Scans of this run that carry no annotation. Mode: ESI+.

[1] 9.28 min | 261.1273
261.129,100; 259.112,5; 258.174,12; 227.970,6; 214.994,8; 214.010,8; 203.155,6; 164.077,7; 148.078,7

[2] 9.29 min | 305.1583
305.156,100; 303.274,5; 303.140,4; 261.162,4; 212.244,10; 205.144,6; 168.036,5; 167.118,5; 91.051,6; 80.946,7

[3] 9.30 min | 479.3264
479.322,34; 436.369,7; 435.358,12; 268.178,4; 267.172,10; 124.938,4; 116.994,3; 116.071,2; 98.983,100; 80.973,2

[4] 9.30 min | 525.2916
525.287,100; 522.592,6; 483.392,5; 473.329,3; 466.252,3; 327.202,8; 283.168,4; 216.814,3; 192.910,3; 190.894,7

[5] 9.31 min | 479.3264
479.321,47; 460.281,6; 459.287,5; 436.357,6; 435.356,14; 267.169,18; 133.083,4; 124.936,3; 116.994,5; 98.983,100

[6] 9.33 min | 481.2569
481.259,100; 479.326,51; 479.264,3; 465.385,4; 453.520,3; 435.353,3; 311.131,9; 133.083,5; 124.935,2; 98.982,17

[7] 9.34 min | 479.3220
479.324,48; 460.279,2; 459.273,2; 435.363,13; 311.135,4; 267.171,11; 133.084,2; 116.992,5; 98.983,100; 89.059,4

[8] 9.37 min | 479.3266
479.321,58; 437.356,3; 436.363,8; 435.361,17; 267.169,19; 177.116,3; 169.192,3; 124.934,3; 116.992,8; 98.983,100

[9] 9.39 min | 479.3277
479.323,71; 476.321,4; 436.371,4; 435.361,14; 268.171,4; 267.168,13; 133.082,4; 116.995,8; 98.982,100; 85.100,4

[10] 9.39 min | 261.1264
261.129,100; 203.074,5; 201.102,5; 179.096,8; 138.102,5; 96.079,6

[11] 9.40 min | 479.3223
479.324,43; 459.277,3; 436.351,6; 435.362,17; 311.128,3; 268.184,3; 267.170,11; 203.108,2; 116.992,4; 98.982,100

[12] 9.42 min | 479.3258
479.324,53; 460.288,3; 436.366,4; 435.356,9; 311.133,4; 268.173,5; 267.171,12; 124.935,6; 98.983,100; 89.057,4

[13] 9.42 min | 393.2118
393.208,100; 354.373,3; 305.001,2; 243.125,2; 199.169,3; 172.167,4; 168.030,2; 133.096,4; 90.972,3; 81.028,2

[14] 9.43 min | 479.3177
479.323,95; 477.233,2; 459.283,2; 436.361,5; 435.359,20; 311.137,2; 268.180,4; 267.172,22; 116.993,4; 98.983,100

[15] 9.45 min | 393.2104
393.208,100; 390.272,2; 248.075,2; 223.115,2; 209.105,3; 195.121,3; 195.097,2; 184.050,2; 144.137,6; 91.054,2

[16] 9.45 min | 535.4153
533.399,10; 533.364,13; 532.361,16; 299.302,8; 283.281,9; 282.277,21; 198.907,14; 101.069,100; 101.029,9; 98.069,11

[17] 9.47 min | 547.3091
545.407,11; 544.516,13; 544.389,16; 480.327,13; 479.322,100; 474.105,8; 420.046,9; 298.337,13; 187.127,8; 124.945,12

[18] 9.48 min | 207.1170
190.060,12; 165.109,100; 150.066,64; 148.087,47; 124.085,29

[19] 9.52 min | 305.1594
303.143,65; 261.152,29; 213.234,28; 212.235,29; 91.052,100

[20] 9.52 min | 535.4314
532.379,13; 480.326,13; 479.330,15; 426.801,7; 318.804,7; 299.305,8; 282.280,16; 262.254,8; 198.910,12; 101.069,100

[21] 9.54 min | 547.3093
547.307,13; 545.362,9; 481.266,16; 480.316,11; 479.323,100; 311.130,10; 117.090,17; 110.064,12; 101.064,10; 89.059,8

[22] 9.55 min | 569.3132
569.313,100; 566.561,12; 566.406,6; 565.576,7; 385.240,6; 310.312,10; 300.307,7; 282.278,16; 217.061,5; 160.062,5

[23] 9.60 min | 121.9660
121.967,100; 95.058,57; 84.041,47

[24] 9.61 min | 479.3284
479.323,100; 459.281,5; 435.358,7; 415.300,3; 311.135,11; 267.168,8; 133.088,3; 124.936,7; 116.995,5; 98.982,47

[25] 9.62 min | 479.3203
479.322,100; 459.288,2; 441.712,2; 436.360,4; 435.359,5; 311.143,4; 267.168,3; 142.944,2; 124.935,5; 98.983,35

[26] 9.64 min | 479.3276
479.324,100; 459.282,5; 435.362,5; 311.135,8; 297.850,2; 267.165,3; 124.936,9; 116.991,3; 100.986,3; 98.983,42

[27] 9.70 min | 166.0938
166.096,100; 148.075,4; 125.109,3; 125.080,10; 124.085,79; 123.079,2; 121.070,2; 85.040,2; 84.043,3; 83.059,3

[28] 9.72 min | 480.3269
480.327,100; 355.194,7; 345.115,8; 311.134,18; 268.167,7; 226.948,6; 142.947,9; 124.935,39; 98.983,27; 90.057,6

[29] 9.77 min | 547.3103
547.307,18; 545.405,9; 545.367,11; 544.895,6; 481.337,8; 481.262,7; 480.325,15; 479.694,6; 479.322,100; 311.139,8

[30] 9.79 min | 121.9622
121.965,100; 83.059,20

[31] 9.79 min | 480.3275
480.327,100; 477.421,5; 477.226,5; 455.517,6; 435.360,9; 311.133,38; 311.100,6; 310.320,6; 124.936,37; 98.984,7

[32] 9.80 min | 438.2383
438.241,12; 116.992,4; 98.982,100

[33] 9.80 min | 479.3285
479.322,100; 460.273,2; 436.362,3; 312.142,2; 311.145,4; 267.177,3; 177.116,2; 124.937,4; 98.984,14; 80.946,2

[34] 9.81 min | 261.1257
261.128,100; 203.189,7; 194.010,4; 175.064,4; 148.085,4; 124.963,6; 91.969,4

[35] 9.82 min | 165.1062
165.109,100; 163.096,6; 149.080,6; 148.085,23; 137.102,5; 125.068,12; 124.086,99; 123.093,10; 83.058,18; 82.026,6

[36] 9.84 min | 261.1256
234.094,43; 232.033,33; 205.112,55; 203.156,49; 90.976,100

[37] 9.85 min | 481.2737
479.324,100; 435.364,2; 311.136,10; 267.164,2; 124.936,4; 98.986,3

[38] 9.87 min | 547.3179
547.313,32; 545.368,23; 544.393,8; 481.317,7; 481.253,17; 480.329,24; 479.322,100; 311.131,12; 211.038,8; 124.936,25

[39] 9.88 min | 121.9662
95.060,100

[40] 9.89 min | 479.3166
479.324,100; 459.272,1; 435.356,3; 311.135,4; 267.172,4; 124.936,3; 99.115,1; 98.982,7; 90.973,1; 89.967,1

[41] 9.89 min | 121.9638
121.963,100; 83.056,33

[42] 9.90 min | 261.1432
233.074,55; 215.120,58; 188.072,70; 126.023,28; 90.976,100

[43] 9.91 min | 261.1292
261.130,100; 202.129,7; 201.058,4; 200.077,4; 160.030,4; 125.038,4; 90.975,5

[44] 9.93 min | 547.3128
547.316,23; 545.366,20; 545.315,7; 481.318,6; 481.269,7; 480.325,40; 479.325,100; 470.231,6; 437.266,7; 311.128,5

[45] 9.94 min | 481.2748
479.324,100; 479.251,4; 415.417,2; 384.923,2; 311.139,9; 247.001,2; 148.053,2; 124.934,6

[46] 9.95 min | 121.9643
122.092,35; 122.067,21; 121.962,100

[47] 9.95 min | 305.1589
305.156,100; 303.136,9; 258.007,6; 231.112,5; 213.237,5; 212.234,7; 190.013,5; 151.013,4; 148.001,4; 91.052,22

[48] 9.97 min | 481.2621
481.264,70; 479.415,2; 479.323,100; 479.254,3; 312.142,3; 311.135,11; 271.123,2; 124.938,7

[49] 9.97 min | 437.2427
267.174,3; 116.992,5; 98.983,100

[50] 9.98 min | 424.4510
424.454,100; 409.420,6; 379.946,5; 377.310,5; 363.149,7; 256.264,5; 226.942,6; 168.032,6; 147.010,5; 90.975,12

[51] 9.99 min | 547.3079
547.304,29; 545.404,11; 545.362,9; 545.331,7; 497.333,7; 481.258,11; 480.325,30; 479.322,100; 264.266,10; 124.935,8

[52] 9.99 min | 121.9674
121.966,100; 93.056,17

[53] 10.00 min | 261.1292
261.129,100; 219.114,6; 218.152,7; 191.899,4; 189.088,5; 174.066,5; 165.091,5; 126.025,6; 124.085,4; 123.942,4

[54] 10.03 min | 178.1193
178.121,100; 162.107,7; 138.097,7; 135.061,6; 119.045,22; 91.050,5

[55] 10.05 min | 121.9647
121.966,100; 83.060,6; 80.045,10

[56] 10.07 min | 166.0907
148.085,7; 126.064,4; 124.085,100; 123.071,6; 84.056,4; 84.041,9

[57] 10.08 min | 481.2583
481.264,89; 479.324,100; 479.272,6; 465.399,2; 314.813,2; 312.136,3; 311.133,17; 142.943,3; 124.935,7; 107.070,3

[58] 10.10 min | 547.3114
547.308,37; 545.509,17; 545.358,26; 481.256,6; 480.325,27; 479.323,100; 410.991,6; 408.866,6; 311.000,6; 111.052,9

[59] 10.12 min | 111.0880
111.090,100; 93.043,5

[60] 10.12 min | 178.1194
178.123,100; 151.074,6; 136.076,9; 125.106,8; 122.082,9; 119.049,19; 94.025,11; 91.057,10

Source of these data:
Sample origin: Homo sapiens
MS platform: maXis impact HD
Study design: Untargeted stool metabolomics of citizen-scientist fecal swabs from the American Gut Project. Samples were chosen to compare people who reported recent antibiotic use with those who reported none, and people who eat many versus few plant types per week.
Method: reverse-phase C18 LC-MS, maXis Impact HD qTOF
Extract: 90% ethanol-water
Material: stool (fecal swab)
Title: American Gut Phase 1 - Metabolomics
Accession: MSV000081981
